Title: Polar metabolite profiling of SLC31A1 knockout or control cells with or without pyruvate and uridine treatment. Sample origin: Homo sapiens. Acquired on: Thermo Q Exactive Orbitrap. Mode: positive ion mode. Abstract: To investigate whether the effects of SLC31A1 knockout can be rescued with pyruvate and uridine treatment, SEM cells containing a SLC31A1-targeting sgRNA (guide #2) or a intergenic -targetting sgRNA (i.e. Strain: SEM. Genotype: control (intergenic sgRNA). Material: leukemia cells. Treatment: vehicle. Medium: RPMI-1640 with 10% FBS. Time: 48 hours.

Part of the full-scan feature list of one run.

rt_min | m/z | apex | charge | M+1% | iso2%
9.91 | 184.008 | 4.2e5 | - | - | -
9.91 | 347.096 | 2.8e5 | - | - | -
9.91 | 277.150 | 2.2e5 | - | - | -
9.91 | 405.008 | 1.7e5 | - | - | -
9.91 | 112.039 | 1.3e5 | - | - | -
9.91 | 465.991 | 1.3e5 | - | - | -
9.91 | 773.144 | 1.1e5 | - | - | -
9.91 | 489.114 | 1.1e5 | - | - | -
9.91 | 752.063 | 9.1e4 | - | - | -
9.91 | 359.107 | 8.1e4 | - | - | -
9.91 | 490.139 | 7.8e4 | - | - | -
9.91 | 139.050 | 6.2e4 | - | - | -
9.91 | 84.064 | 5.9e4 | - | - | -
9.91 | 290.087 | 5.8e4 | - | - | -
9.94 | 167.068 | 2.2e5 | - | - | -
9.94 | 410.128 | 1.7e5 | - | - | -
9.94 | 224.076 | 1.4e5 | - | - | -
9.94 | 194.118 | 1.4e5 | - | - | -
9.94 | 422.035 | 1.3e5 | - | - | -
9.94 | 230.140 | 1.0e5 | - | - | -
9.94 | 245.076 | 9.6e4 | - | - | -
9.94 | 197.045 | 9.4e4 | - | - | -
9.94 | 295.101 | 9.0e4 | - | - | -
9.94 | 296.063 | 8.8e4 | - | - | -
9.94 | 362.107 | 7.5e4 | - | - | -
9.94 | 188.055 | 7.0e4 | - | - | -
9.94 | 210.197 | 6.6e4 | - | - | -
9.94 | 146.081 | 6.2e4 | - | - | -
9.94 | 116.107 | 4.0e4 | - | - | -
9.96 | 260.076 | 4.0e5 | 1 | 14 | -
9.96 | 184.005 | 3.6e5 | - | - | -
9.96 | 233.065 | 3.6e5 | - | - | -
9.96 | 215.055 | 2.7e5 | - | - | -
9.96 | 276.118 | 1.7e5 | - | - | -
9.96 | 451.118 | 1.5e5 | - | - | -
9.96 | 380.117 | 1.3e5 | - | - | -
9.96 | 791.148 | 9.4e4 | - | - | -
9.96 | 324.058 | 8.8e4 | - | - | -
9.96 | 96.044 | 7.9e4 | - | - | -
9.96 | 255.064 | 7.1e4 | - | - | -
9.96 | 115.050 | 5.4e4 | - | - | -
9.96 | 192.087 | 5.2e4 | - | - | -
9.99 | 234.108 | 4.7e4 | - | - | -
10.01 | 630.066 | 2.7e5 | - | - | -
10.01 | 325.075 | 2.5e5 | - | - | -
10.01 | 757.081 | 2.4e5 | 1 | 27 | -
10.01 | 615.150 | 1.9e5 | - | - | -
10.01 | 392.117 | 1.8e5 | - | - | -
10.01 | 506.013 | 1.5e5 | - | - | -
10.01 | 323.107 | 1.3e5 | - | - | -
10.01 | 271.045 | 1.1e5 | - | - | -
10.01 | 177.066 | 9.5e4 | - | - | -
10.01 | 481.098 | 7.6e4 | - | - | -
10.01 | 338.108 | 3.9e4 | - | - | -
10.04 | 658.024 | 1.2e5 | - | - | -
10.04 | 351.091 | 9.8e4 | - | - | -
10.04 | 574.159 | 8.8e4 | - | - | -
10.04 | 422.127 | 6.7e4 | - | - | -
10.04 | 383.117 | 6.4e4 | - | - | -
10.04 | 284.097 | 5.5e4 | - | - | -
10.04 | 290.098 | 4.2e4 | - | - | -
10.06 | 307.076 | 1.8e5 | - | - | -
10.06 | 414.076 | 1.6e5 | - | - | -
10.06 | 439.019 | 1.1e5 | - | - | -
10.06 | 153.066 | 6.7e4 | - | - | -
10.06 | 154.050 | 6.6e4 | - | - | -
10.06 | 412.107 | 5.9e4 | - | - | -
10.06 | 159.029 | 5.7e4 | - | - | -
10.06 | 300.092 | 5.5e4 | - | - | -
10.06 | 176.055 | 4.7e4 | - | - | -
10.06 | 452.321 | 4.6e4 | - | - | -
10.06 | 207.124 | 4.3e4 | - | - | -
10.09 | 322.076 | 3.4e5 | 1 | 15 | -
10.09 | 324.091 | 2.9e5 | - | - | -
10.09 | 277.102 | 2.4e5 | - | - | -
10.09 | 231.011 | 2.1e5 | - | - | -
10.09 | 338.118 | 1.7e5 | - | - | -
10.09 | 295.112 | 1.6e5 | - | - | -
10.09 | 173.056 | 1.4e5 | - | - | -
10.09 | 226.056 | 1.3e5 | - | - | -
10.09 | 178.123 | 9.4e4 | - | - | -
10.09 | 244.045 | 8.6e4 | - | - | -
10.09 | 233.077 | 7.6e4 | - | - | -
10.09 | 386.118 | 6.2e4 | - | - | -
10.09 | 351.042 | 5.2e4 | - | - | -
10.09 | 359.069 | 4.6e4 | - | - | -
10.11 | 129.018 | 2.2e5 | - | - | -
10.11 | 249.045 | 1.7e5 | - | - | -
10.11 | 361.115 | 1.2e5 | - | - | -
10.11 | 236.076 | 1.0e5 | - | - | -
10.11 | 164.055 | 9.2e4 | - | - | -
10.11 | 235.092 | 8.7e4 | - | - | -
10.11 | 595.113 | 6.5e4 | - | - | -
10.11 | 349.134 | 6.4e4 | - | - | -
10.11 | 139.018 | 4.9e4 | - | - | -
10.11 | 344.057 | 4.6e4 | - | - | -
10.11 | 163.133 | 4.6e4 | - | - | -
10.11 | 188.092 | 4.5e4 | - | - | -
10.11 | 377.117 | 4.4e4 | - | - | -
10.11 | 170.117 | 3.7e4 | - | - | -
